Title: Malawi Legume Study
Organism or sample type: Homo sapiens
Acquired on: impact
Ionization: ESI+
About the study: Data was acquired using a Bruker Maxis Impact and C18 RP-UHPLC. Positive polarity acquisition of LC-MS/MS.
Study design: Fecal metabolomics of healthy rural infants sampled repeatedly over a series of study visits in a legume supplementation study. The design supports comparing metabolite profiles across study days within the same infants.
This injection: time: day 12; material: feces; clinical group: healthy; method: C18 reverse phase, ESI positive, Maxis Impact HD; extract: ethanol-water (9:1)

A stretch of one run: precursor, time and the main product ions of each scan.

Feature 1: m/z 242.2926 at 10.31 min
90.979/100
107.966/91
172.985/58
173.986/51
175.029/42
175.958/44
195.969/91
201.140/37
213.988/63
214.123/53

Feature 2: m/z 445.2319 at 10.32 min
151.071/22
175.035/28
179.067/39
213.983/39
241.052/24
255.115/20
263.960/22
331.942/26
391.223/25
399.246/25
410.690/25
443.217/37
443.282/54
443.333/100

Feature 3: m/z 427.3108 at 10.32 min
87.979/21
90.975/100
101.068/40
158.960/25
173.992/25
219.101/24
226.952/97
233.021/25
242.932/26
253.099/27
255.108/35
265.155/27
296.153/22
425.202/66

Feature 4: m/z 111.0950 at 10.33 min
97.008/6
111.092/100

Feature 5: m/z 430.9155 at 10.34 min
87.980/10
90.976/19
105.002/9
148.012/7
158.965/35
226.897/8
226.952/100
281.168/8
296.999/11
362.921/9
428.260/7
428.309/36
429.207/9
429.282/44

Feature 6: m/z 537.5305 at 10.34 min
177.115/7
190.024/8
191.025/14
226.951/14
233.026/20
255.125/15
281.302/9
282.280/100
283.288/26
284.295/10
299.313/8
370.963/7
404.975/7
537.538/66

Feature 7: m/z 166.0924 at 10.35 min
123.094/4
124.048/5
124.087/100
125.071/19

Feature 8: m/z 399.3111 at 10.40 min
137.061/13
149.138/12
180.103/7
181.082/6
189.128/7
211.092/7
226.947/8
263.909/7
263.954/7
283.259/6
303.945/7
337.176/8
360.960/7
399.308/100

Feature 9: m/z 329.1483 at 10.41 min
87.976/51
90.975/96
104.008/47
105.001/56
120.985/40
148.010/54
158.964/53
181.087/56
207.122/67
255.119/60
283.152/77
296.148/40
326.127/49
327.193/100

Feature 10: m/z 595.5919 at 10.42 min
101.071/15
226.953/19
234.022/16
235.962/53
236.969/15
260.960/14
263.959/26
331.941/35
362.932/25
368.948/26
386.964/16
408.943/14
436.922/15
504.928/100

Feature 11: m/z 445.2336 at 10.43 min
123.047/7
163.069/7
195.971/18
213.984/12
263.955/8
315.106/9
320.928/10
331.949/15
399.241/12
400.239/9
427.298/10
443.237/12
443.332/85
445.239/100

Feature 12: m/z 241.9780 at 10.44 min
90.979/58
107.965/100
109.061/34
158.970/37
172.979/66
173.081/34
174.996/54
186.100/36
195.968/81
204.140/32
213.129/32

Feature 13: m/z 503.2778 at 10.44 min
90.975/17
163.000/6
226.957/8
233.024/12
283.121/7
298.968/13
357.216/6
414.964/7
435.197/8
436.918/7
457.283/11
501.325/19
501.386/22
503.284/100

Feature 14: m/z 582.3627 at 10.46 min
195.976/24
213.984/11
244.026/11
263.966/19
282.275/13
283.274/12
303.946/16
331.948/18
368.958/11
399.931/37
538.539/16
559.355/15
579.497/12
582.367/100

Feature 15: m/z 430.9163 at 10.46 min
85.104/4
90.975/38
95.082/5
150.965/5
158.966/10
216.921/6
226.952/100
227.952/7
296.148/5
360.924/5
362.957/6
428.242/8
429.209/7
429.281/23

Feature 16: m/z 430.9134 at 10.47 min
90.976/27
132.991/6
158.963/32
183.061/6
226.951/100
260.956/5
295.898/6
354.247/6
368.208/6
388.160/6
428.238/5
428.305/14
429.284/46
429.383/8

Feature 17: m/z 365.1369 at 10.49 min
90.976/76
144.017/10
158.964/65
159.971/8
221.115/8
226.951/71
235.981/9
237.118/9
239.132/9
306.213/8
363.164/13
363.212/12
363.245/8
365.135/100

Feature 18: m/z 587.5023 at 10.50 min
217.954/12
226.956/13
235.161/12
235.965/13
263.967/21
266.024/11
313.994/12
386.965/14
431.356/11
453.041/11
494.893/18
542.471/15
585.299/14
587.509/100

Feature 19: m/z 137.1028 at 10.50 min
98.094/5
110.054/3
122.082/4
137.106/100

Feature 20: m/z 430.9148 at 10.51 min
90.977/32
135.004/8
147.062/8
158.962/22
217.039/6
226.950/100
263.953/6
285.226/9
296.112/6
363.191/8
391.180/6
428.306/28
429.206/9
429.280/29
